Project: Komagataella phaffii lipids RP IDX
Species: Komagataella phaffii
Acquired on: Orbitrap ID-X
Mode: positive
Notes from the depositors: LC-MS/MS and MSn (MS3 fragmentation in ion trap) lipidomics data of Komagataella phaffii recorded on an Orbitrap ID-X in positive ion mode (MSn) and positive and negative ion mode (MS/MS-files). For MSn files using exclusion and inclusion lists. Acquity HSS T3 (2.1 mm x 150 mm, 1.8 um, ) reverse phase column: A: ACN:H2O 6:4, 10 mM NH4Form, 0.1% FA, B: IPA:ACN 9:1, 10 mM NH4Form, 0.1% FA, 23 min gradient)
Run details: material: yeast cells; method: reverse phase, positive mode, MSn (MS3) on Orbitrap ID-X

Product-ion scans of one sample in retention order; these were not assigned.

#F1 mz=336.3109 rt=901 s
89.0240 | 73
133.1681 | 11
151.0670 | 100
165.0720 | 9
171.0920 | 13
196.1170 | 6
201.1720 | 4
240.2390 | 8

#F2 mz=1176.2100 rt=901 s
892.0440 | 1
965.0910 | 4
966.1000 | 17
967.0980 | 1
1040.0631 | 3
1053.1560 | 14
1054.1400 | 100
1055.1641 | 6
1069.1470 | 7
1070.1431 | 69
1071.2290 | 6
1128.1500 | 2
1141.2170 | 1
1141.5830 | 2
1142.1851 | 29
1143.1500 | 4

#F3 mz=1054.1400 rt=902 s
147.0330 | 25
149.0660 | 45
221.0910 | 38
281.0300 | 32
281.8230 | 11
326.9200 | 12
400.9300 | 19
460.9840 | 25
462.1910 | 11
534.9130 | 38
535.3620 | 9
535.9440 | 21
594.8821 | 10
595.8801 | 10
654.0480 | 9
654.8550 | 8
655.9061 | 39
668.9230 | 24
669.9420 | 11
714.9910 | 15
715.7900 | 10
729.0660 | 8
773.8070 | 13
788.9271 | 32
789.9670 | 100
790.3710 | 10
790.8600 | 10
804.1901 | 13

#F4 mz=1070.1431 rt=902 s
147.1270 | 50
148.1230 | 10
149.0461 | 82
150.0000 | 7
221.0301 | 37
266.7630 | 11
280.8500 | 14
298.8540 | 7
345.0740 | 14
400.9180 | 28
401.9930 | 21
402.3441 | 8
460.9340 | 36
461.9480 | 15
534.9120 | 51
535.9830 | 35
594.8550 | 22
596.0411 | 25
654.9040 | 17
655.8190 | 23
668.8591 | 12
669.1730 | 8
669.9720 | 39
715.0870 | 9
716.0530 | 36
789.0320 | 52
789.9091 | 100
790.3390 | 10

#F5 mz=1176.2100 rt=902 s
149.0446 | 31
167.0552 | 52
221.0842 | 28
225.0428 | 21
239.0946 | 67
299.0618 | 30
355.0698 | 14
359.0294 | 21
418.9953 | 33
419.9948 | 16
460.9509 | 31
461.9516 | 14
475.0032 | 20
476.0038 | 13
534.9702 | 41
535.9705 | 28
594.9363 | 14
609.9886 | 18
668.9551 | 34
669.9553 | 38
742.9730 | 23
743.9748 | 42
788.8890 | 50
789.8882 | 100
802.9396 | 31
803.9406 | 60
876.9603 | 18
877.9584 | 60

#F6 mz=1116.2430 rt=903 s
817.0340 | 2
818.0690 | 3
831.1270 | 1
832.0870 | 4
905.1021 | 7
905.6550 | 1
906.1201 | 30
906.6370 | 2
907.0291 | 2
980.1401 | 2
993.1530 | 15
994.1750 | 100
995.1660 | 7
1009.1830 | 3
1010.1750 | 28
1011.1690 | 2
1068.1190 | 1

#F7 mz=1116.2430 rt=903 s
149.0446 | 20
167.0552 | 71
225.0427 | 30
239.0946 | 100
240.0952 | 26
299.0616 | 39
300.0619 | 13
359.0281 | 23
418.9949 | 28
460.9514 | 12
461.9514 | 12
534.9708 | 22
535.9712 | 24
594.9363 | 39
595.9374 | 26
608.9874 | 25
609.9876 | 31
612.9474 | 12
613.9473 | 16
654.9029 | 12
655.9052 | 16
668.9557 | 15
684.0065 | 13
728.9215 | 47
729.9217 | 86
742.9742 | 29
743.9724 | 54
817.9915 | 38

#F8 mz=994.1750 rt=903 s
147.0430 | 69
149.0610 | 91
150.0440 | 26
207.1101 | 16
221.1170 | 100
225.1070 | 23
281.0890 | 33
325.0040 | 15
326.9750 | 15
327.8800 | 16
341.0980 | 19
341.9720 | 15
400.9090 | 24
401.9050 | 21
460.8810 | 21
461.9630 | 41
535.0000 | 35
536.0410 | 42
594.8331 | 46
595.1400 | 23
595.9620 | 54
642.1460 | 20
655.0790 | 19
655.9320 | 45
670.1310 | 21
728.8481 | 26
729.9481 | 66
730.3570 | 24

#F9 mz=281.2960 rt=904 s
73.0220 | 22
91.0410 | 2
207.0960 | 2
210.8840 | 1
225.1480 | 2
248.9180 | 16
250.7711 | 2
265.0431 | 100
266.9930 | 21
270.9921 | 1

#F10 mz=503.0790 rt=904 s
72.9981 | 31
147.0941 | 30
148.9810 | 53
167.0110 | 2
221.0610 | 20
239.2500 | 2
265.1190 | 2
281.0180 | 100
282.7950 | 1
299.0620 | 26
325.0670 | 3
327.0471 | 30
327.7760 | 1
341.0050 | 13
344.9450 | 18
359.0390 | 3
398.9201 | 2
415.0551 | 14
415.9451 | 1

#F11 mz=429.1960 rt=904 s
72.9681 | 84
75.0570 | 1
91.0741 | 5
147.0220 | 24
149.0430 | 43
166.9441 | 1
206.9921 | 5
209.0130 | 2
225.0880 | 7
281.0950 | 1
324.9401 | 35
341.0081 | 100
341.6910 | 5
342.0821 | 1
358.1290 | 1
358.6730 | 6
359.1100 | 12

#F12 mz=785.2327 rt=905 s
101.8707 | 56
106.9123 | 53
155.8549 | 67
161.1433 | 77
184.0738 | 82
303.2142 | 81
304.0501 | 93
388.7251 | 87
402.0594 | 88
535.7806 | 96
599.1351 | 100

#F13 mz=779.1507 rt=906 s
252.0590 | 11
431.0040 | 11
439.0861 | 12
446.0010 | 13
491.0100 | 10
506.8091 | 51
507.3381 | 18
517.2560 | 14
574.3021 | 26
574.7200 | 34
575.0760 | 25
611.9500 | 11
614.1490 | 13
627.2090 | 11
642.9540 | 100
643.9210 | 15
659.4640 | 14
676.9050 | 11
710.9320 | 78
718.7730 | 19
719.7050 | 14
723.4040 | 16
743.1590 | 11
744.5051 | 15
755.8490 | 11
761.6150 | 18
762.6531 | 19
770.4241 | 12

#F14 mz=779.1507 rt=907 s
87.9794 | 2
111.1475 | 4
153.1452 | 3
159.0216 | 4
185.0887 | 4
231.7476 | 5
262.1121 | 5
331.6813 | 5
331.8014 | 5
373.4534 | 5
633.7872 | 6
779.1491 | 100

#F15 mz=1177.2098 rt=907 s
893.0811 | 2
965.0630 | 2
966.0941 | 4
967.0710 | 21
968.0010 | 1
1053.1440 | 4
1054.1090 | 16
1055.1390 | 100
1056.1830 | 5
1056.7841 | 1
1069.1150 | 5
1070.0710 | 11
1071.1100 | 89
1072.1841 | 3
1142.1581 | 2
1143.2321 | 44
1144.3060 | 3

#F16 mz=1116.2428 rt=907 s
595.0580 | 2
609.0260 | 2
683.0270 | 3
728.9870 | 2
771.1730 | 3
803.0620 | 2
817.0370 | 12
830.8730 | 4
831.2021 | 5
891.0911 | 14
905.1030 | 47
906.1650 | 3
919.1980 | 4
979.1290 | 16
992.1241 | 2
992.6331 | 9
993.1950 | 100
993.8410 | 5
994.2170 | 5
1008.8400 | 5
1009.2321 | 31
1010.2531 | 2
1067.1631 | 14
1068.2141 | 2
1081.2151 | 29
1082.3101 | 3
1098.7850 | 2
1099.1870 | 5

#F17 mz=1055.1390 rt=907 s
147.0710 | 30
148.0980 | 10
149.0481 | 62
149.8620 | 10
208.9800 | 9
221.0990 | 80
280.9571 | 17
326.8921 | 21
401.0230 | 21
403.0490 | 14
460.8520 | 29
461.7561 | 13
462.9700 | 15
535.1040 | 23
536.0750 | 9
537.0460 | 20
594.8840 | 29
596.0270 | 34
654.9550 | 15
657.1220 | 9
669.8990 | 10
670.8790 | 25
715.7220 | 12
716.0640 | 9
716.9240 | 28
788.8100 | 49
789.9120 | 38
790.8810 | 100

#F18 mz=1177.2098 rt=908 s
149.0445 | 30
167.0551 | 80
221.0842 | 35
225.0430 | 26
239.0947 | 80
299.0617 | 43
400.9861 | 25
418.9949 | 39
419.9955 | 23
460.9513 | 30
462.9499 | 21
475.0046 | 19
534.9691 | 28
536.9670 | 27
596.9343 | 30
610.9866 | 18
668.9562 | 31
669.9582 | 34
670.9543 | 48
716.8630 | 20
744.9729 | 33
788.8870 | 42
789.8890 | 49
790.8867 | 100
803.9429 | 19
804.9394 | 58
877.9572 | 39
878.9586 | 61

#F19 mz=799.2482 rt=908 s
99.9416 | 47
115.9298 | 59
158.1094 | 65
186.1544 | 72
256.9564 | 80
333.0052 | 84
341.7800 | 93
410.1208 | 100
658.4303 | 97

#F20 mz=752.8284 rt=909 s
233.2870 | 9
242.9301 | 20
284.7390 | 9
393.1511 | 12
420.7870 | 16
480.8700 | 65
481.3920 | 10
481.7960 | 15
505.0680 | 10
512.7230 | 10
547.0950 | 17
548.7680 | 38
549.6860 | 11
561.5320 | 24
610.3780 | 9
616.8801 | 100
617.5751 | 9
625.2200 | 13
684.8060 | 96
685.4500 | 15
689.3750 | 10
707.3621 | 17
720.2090 | 17
729.1090 | 12
734.2880 | 22
734.6390 | 35
735.6300 | 22
736.4470 | 11

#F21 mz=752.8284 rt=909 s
152.9495 | 67
185.0017 | 67
262.2709 | 82
325.9300 | 84
583.2335 | 100

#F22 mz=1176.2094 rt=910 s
890.9530 | 1
891.9691 | 2
893.1561 | 1
964.9620 | 2
965.3400 | 2
966.0920 | 26
967.1121 | 1
967.5060 | 2
972.6331 | 1
973.0961 | 1
979.4340 | 1
1040.1161 | 2
1040.6750 | 1
1053.1700 | 13
1054.1600 | 100
1054.9911 | 7
1055.3411 | 2
1068.5150 | 4
1069.1631 | 11
1070.0350 | 78
1070.8280 | 3
1071.3480 | 4
1071.9110 | 1
1131.1801 | 1
1142.2280 | 25
1143.1460 | 4
1154.3181 | 1
1160.1831 | 3

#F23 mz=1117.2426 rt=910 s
684.0361 | 4
685.0031 | 6
818.0500 | 9
819.0510 | 13
833.0060 | 7
892.0830 | 4
893.0020 | 23
906.1240 | 4
906.7321 | 4
907.1091 | 46
921.1000 | 8
980.1050 | 6
981.0870 | 28
981.6541 | 5
993.1511 | 4
993.7520 | 5
994.2780 | 15
995.2061 | 100
1011.1221 | 24
1069.1660 | 31
1082.2871 | 4
1082.7061 | 5
1083.2230 | 96
1083.9561 | 7
1084.5741 | 4
1085.1011 | 5
1095.1710 | 4
1101.2540 | 7

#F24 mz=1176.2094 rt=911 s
119.1515 | 32
150.0897 | 42
152.8454 | 34
239.0947 | 57
253.7727 | 43
326.8097 | 46
669.9542 | 70
789.8870 | 100
980.1602 | 53
1012.3130 | 51

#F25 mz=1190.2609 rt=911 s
653.2470 | 2
668.9480 | 2
682.9250 | 2
683.2320 | 2
757.0610 | 6
816.9221 | 2
830.9391 | 2
845.1810 | 8
861.0731 | 4
891.1070 | 5
905.0710 | 9
919.2090 | 2
978.5530 | 2
979.0930 | 34
980.0430 | 2
980.6060 | 2
985.8381 | 2
993.1490 | 14
1065.8981 | 3
1066.5250 | 7
1067.2201 | 100
1067.7180 | 3
1068.1030 | 7
1068.4780 | 3
1081.8871 | 3
1083.2120 | 24
1155.2750 | 4
1167.4850 | 3

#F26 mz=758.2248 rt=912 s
221.0871 | 3
249.0081 | 7
264.9950 | 10
266.9810 | 3
280.7101 | 2
281.1170 | 100
299.1040 | 7
324.9280 | 6
326.9780 | 4
341.0490 | 30
341.8181 | 1
355.0630 | 15
358.9120 | 2
369.2010 | 1
415.1210 | 19
429.1170 | 42
429.9040 | 2
502.6951 | 3
503.1540 | 63
503.9980 | 2
504.3440 | 1

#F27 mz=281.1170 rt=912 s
72.9981 | 20
206.9321 | 2
225.0720 | 1
248.9090 | 9
250.9800 | 1
255.0081 | 2
265.0130 | 100
265.8530 | 1
266.9940 | 25
268.9070 | 3

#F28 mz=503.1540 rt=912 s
73.0540 | 30
91.0650 | 2
147.0141 | 37
148.9711 | 45
221.1560 | 13
239.0790 | 3
281.0721 | 100
282.0320 | 1
298.1710 | 2
299.0901 | 36
299.7310 | 1
326.8980 | 32
327.3470 | 1
341.1310 | 20
344.8030 | 7
345.1390 | 10
358.9061 | 3
415.0550 | 5

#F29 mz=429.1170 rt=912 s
72.9900 | 65
147.0190 | 23
149.0840 | 47
167.0570 | 2
207.1370 | 2
208.9290 | 5
280.9510 | 2
285.0090 | 4
325.1230 | 19
339.8690 | 1
341.0171 | 100
341.9200 | 4
342.7971 | 3
358.2510 | 2
359.0260 | 29
359.9220 | 2
379.7500 | 2

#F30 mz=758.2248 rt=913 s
91.0573 | 3
149.0449 | 7
167.0554 | 17
221.0844 | 11
223.0637 | 2
225.0429 | 12
227.0219 | 1
239.0950 | 23
281.0513 | 16
285.0097 | 4
295.1035 | 4
299.0617 | 100
313.1136 | 2
341.0183 | 7
344.9764 | 7
355.0699 | 32
359.0285 | 52
373.0803 | 1
415.0367 | 39
418.9952 | 2
429.0887 | 27
433.0479 | 1
475.0033 | 3
503.1073 | 13

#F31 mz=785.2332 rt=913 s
92.0749 | 40
93.8927 | 48
112.8981 | 62
127.9262 | 60
201.0705 | 81
320.6906 | 91
334.9293 | 100
742.2266 | 92
765.9812 | 99

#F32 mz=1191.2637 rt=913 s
355.0190 | 2
759.0461 | 1
817.9510 | 2
847.1710 | 4
893.0540 | 3
905.1260 | 1
907.1431 | 5
921.3420 | 1
979.3350 | 1
980.0900 | 5
981.1270 | 20
982.2101 | 1
994.0370 | 1
995.1230 | 6
1067.0100 | 2
1067.3680 | 4
1067.9620 | 4
1068.2841 | 8
1069.1521 | 100
1069.8490 | 3
1070.2820 | 2
1084.3251 | 3
1085.1770 | 26
1106.6920 | 1
1157.2290 | 3

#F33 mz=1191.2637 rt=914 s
118.1076 | 18
124.0175 | 16
138.8522 | 20
167.0551 | 64
225.0423 | 32
239.0948 | 100
285.0093 | 36
299.0612 | 73
309.0370 | 22
355.0701 | 59
359.0280 | 53
418.9963 | 45
594.9299 | 26
608.9879 | 32
670.9522 | 38
730.9114 | 29
1098.3624 | 28
1130.2441 | 26

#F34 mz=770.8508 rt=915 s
226.9800 | 9
339.2710 | 3
362.8591 | 21
430.9030 | 75
497.2780 | 4
498.8590 | 67
499.4060 | 3
523.9720 | 4
545.3990 | 3
553.5961 | 2
565.2690 | 2
566.4910 | 4
566.9060 | 78
567.8010 | 8
568.6660 | 2
634.2560 | 4
634.8591 | 100
635.7541 | 6
644.8000 | 3
702.3220 | 2
702.8350 | 67
703.1760 | 7
704.0530 | 3
705.8931 | 3
723.3490 | 2
731.9210 | 4
752.7341 | 10
753.4980 | 3

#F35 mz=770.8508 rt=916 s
121.8937 | 5
132.9515 | 4
158.9638 | 10
166.0180 | 5
226.9512 | 100
294.9394 | 13
362.9259 | 28
430.9139 | 16
533.9832 | 7

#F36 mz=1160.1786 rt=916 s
817.8860 | 2
832.2941 | 1
876.9370 | 3
878.0980 | 2
888.1470 | 1
888.6100 | 2
906.2620 | 2
950.8000 | 1
951.5891 | 2
952.0560 | 9
965.0861 | 4
966.1071 | 13
966.6820 | 3
1024.5601 | 1
1039.1910 | 8
1039.6910 | 1
1040.0920 | 57
1040.6610 | 2
1041.1300 | 4
1042.1901 | 2
1054.2230 | 3
1115.2550 | 2
1126.7540 | 1
1127.2040 | 4
1128.2020 | 100
1129.2020 | 6
1138.3191 | 2
1144.1010 | 8

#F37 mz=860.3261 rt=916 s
264.9700 | 17
281.1160 | 67
340.9911 | 58
355.0701 | 28
370.9060 | 17
429.1010 | 96
429.4881 | 33
445.2151 | 62
485.8540 | 13
503.0781 | 100
503.3841 | 24
519.2180 | 18
581.9120 | 14
589.0891 | 17
686.9991 | 16
700.5640 | 17
708.9911 | 33
717.4821 | 15
723.7711 | 22
724.6590 | 42
740.9960 | 17
776.4321 | 22
776.7470 | 14
792.8260 | 36
814.4921 | 50
815.0210 | 32
843.3431 | 20
843.7640 | 13

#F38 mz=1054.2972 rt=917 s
326.9480 | 12
341.2250 | 15
355.0590 | 100
429.1990 | 21
503.4061 | 11
603.6510 | 10
644.6690 | 10
646.9050 | 8
653.4141 | 12
713.6371 | 8
714.4820 | 9
766.8710 | 9
774.1810 | 10
780.8931 | 7
782.9140 | 8
809.0260 | 9
817.5990 | 7
849.6620 | 9
850.0800 | 11
850.8620 | 10
883.5810 | 12
918.6151 | 19
933.5310 | 13
957.6410 | 8
980.3280 | 8
1019.9300 | 11
1031.6880 | 11
1036.9830 | 10

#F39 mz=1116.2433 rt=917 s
355.0721 | 2
595.1220 | 2
683.0950 | 2
697.1251 | 2
742.9681 | 3
817.0081 | 6
831.1240 | 11
844.7800 | 2
890.9530 | 3
903.7740 | 2
905.1030 | 42
905.7061 | 3
919.1620 | 10
978.4791 | 2
979.7610 | 2
980.3651 | 3
992.4520 | 3
993.1680 | 100
993.7321 | 4
994.1700 | 5
994.9390 | 2
1009.1580 | 35
1010.0830 | 2
1013.6031 | 2
1039.2740 | 2
1067.1201 | 5
1081.3210 | 6
1082.3850 | 2

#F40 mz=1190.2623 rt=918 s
354.9891 | 1
400.8681 | 2
772.1500 | 1
817.9460 | 2
892.1410 | 2
906.1940 | 6
919.4901 | 2
979.1240 | 3
980.1390 | 14
986.6240 | 1
987.5100 | 5
994.2490 | 3
1054.2390 | 2
1055.3440 | 2
1066.5131 | 2
1067.2211 | 8
1068.1990 | 100
1069.1581 | 8
1082.5560 | 1
1083.0861 | 2
1084.1980 | 16
1144.9401 | 1
1146.0350 | 1
1156.2290 | 13
1156.7070 | 1
1168.3840 | 2

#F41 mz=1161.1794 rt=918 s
396.2650 | 2
639.7070 | 2
831.1160 | 2
879.0130 | 2
950.8511 | 3
952.6981 | 3
953.0430 | 7
958.6950 | 4
966.2210 | 2
966.9951 | 16
967.4410 | 3
1027.5190 | 3
1040.0970 | 8
1041.0631 | 63
1041.5100 | 9
1042.1780 | 10
1051.8120 | 2
1055.1479 | 10
1067.0610 | 2
1115.7380 | 6
1117.1471 | 2
1128.3530 | 4
1129.1361 | 100
1129.6371 | 3
1130.0360 | 8
1138.8550 | 2
1145.1631 | 15
1145.6660 | 2

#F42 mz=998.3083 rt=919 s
389.2760 | 6
431.1070 | 6
463.1771 | 12
504.2370 | 6
639.0891 | 6
651.9490 | 5
710.6070 | 5
724.6510 | 6
786.4430 | 8
793.8050 | 13
794.7170 | 9
839.0270 | 6
859.1310 | 6
861.8931 | 20
862.6860 | 13
874.4811 | 6
881.6540 | 9
888.3090 | 6
891.3240 | 9
906.7630 | 5
910.7021 | 13
923.0500 | 6
947.2900 | 71
961.5681 | 9
963.2830 | 100
975.2161 | 24
981.3070 | 15
982.1481 | 6

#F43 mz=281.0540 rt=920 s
73.0370 | 35
206.9350 | 8
211.0980 | 13
249.0151 | 32
251.0321 | 7
264.8220 | 81
265.1300 | 100
266.7620 | 26
267.1040 | 24

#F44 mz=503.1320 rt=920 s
73.0060 | 21
147.0650 | 19
148.9440 | 29
221.2570 | 12
281.1380 | 100
283.0060 | 5
299.0720 | 23
324.9570 | 3
326.9201 | 38
341.0710 | 14
345.0721 | 13
358.8720 | 6
414.7780 | 7
415.0810 | 4

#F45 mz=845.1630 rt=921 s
91.0270 | 4
147.1060 | 44
149.0150 | 64
207.0190 | 5
221.0870 | 47
224.9811 | 6
267.0271 | 4
281.0440 | 11
298.9850 | 7
326.8250 | 22
355.1180 | 4
400.8470 | 25
401.3590 | 6
401.6640 | 3
403.2440 | 3
460.9520 | 48
519.3170 | 3
534.9790 | 80
535.4830 | 5
536.5760 | 3
580.9731 | 5
594.8730 | 55
595.3680 | 20
653.0750 | 5
653.4060 | 3
654.0080 | 5
668.9891 | 100
669.3810 | 8

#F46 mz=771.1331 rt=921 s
147.0020 | 30
149.0660 | 25
221.1650 | 21
225.0490 | 5
267.0410 | 6
341.0730 | 6
401.1271 | 15
460.9441 | 66
462.1940 | 8
462.5370 | 5
474.9970 | 5
535.0660 | 10
594.8781 | 100
595.3541 | 20
596.7061 | 3
599.2090 | 5

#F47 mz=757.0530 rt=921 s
147.1800 | 7
148.8760 | 7
221.1300 | 19
280.8951 | 20
281.7610 | 5
299.0790 | 14
327.0831 | 7
461.0150 | 14
476.3400 | 5
534.8540 | 62
535.1640 | 16
581.1611 | 9
594.6230 | 3
594.9270 | 17
595.6910 | 3
652.7030 | 5
653.1501 | 6
668.6830 | 7
668.9951 | 100
669.4080 | 4
669.8750 | 3

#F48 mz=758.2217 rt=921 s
91.0573 | 3
149.0447 | 8
167.0552 | 16
221.0841 | 8
225.0426 | 12
227.0222 | 2
239.0948 | 23
274.8180 | 2
281.0508 | 19
285.0091 | 5
295.1033 | 4
299.0410 | 2
299.0616 | 100
313.1143 | 2
341.0186 | 5
344.9767 | 8
355.0699 | 31
359.0286 | 47
367.0454 | 1
395.6711 | 1
398.9322 | 2
415.0369 | 35
418.9938 | 2
426.8188 | 2
429.0889 | 25
475.0028 | 2
477.1070 | 2
503.1077 | 14

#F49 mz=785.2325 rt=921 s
227.0910 | 12
295.0620 | 12
512.4340 | 10
533.1790 | 13
538.4200 | 16
567.2780 | 9
579.8440 | 9
580.6411 | 16
580.9561 | 16
583.9061 | 9
595.4400 | 18
633.9550 | 12
648.6931 | 36
649.6020 | 100
651.8500 | 8
652.9561 | 10
695.6360 | 9
715.5580 | 13
716.9230 | 30
717.6380 | 43
724.7731 | 13
725.5891 | 33
748.7980 | 8
749.6380 | 14
761.5910 | 8
767.4550 | 18
768.4570 | 9
775.8430 | 11

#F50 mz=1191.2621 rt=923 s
535.0140 | 2
683.1080 | 2
847.2320 | 4
892.6990 | 3
893.0430 | 6
907.1430 | 5
920.4480 | 3
921.1061 | 2
979.0330 | 3
980.3010 | 5
981.1470 | 21
988.4420 | 2
993.0361 | 2
995.1691 | 5
1056.3730 | 2
1067.2371 | 9
1068.2040 | 21
1069.1960 | 100
1070.0670 | 2
1070.5681 | 2
1083.2250 | 2
1083.8521 | 2
1084.3390 | 2
1085.1190 | 30
1085.6621 | 2
1086.7661 | 2
1156.6151 | 2
1157.2531 | 15

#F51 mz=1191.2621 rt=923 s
132.1280 | 45
144.1900 | 52
221.0841 | 83
239.0948 | 95
299.0613 | 80
301.9367 | 61
326.9652 | 63
355.0712 | 100
952.8107 | 78
1124.6486 | 85
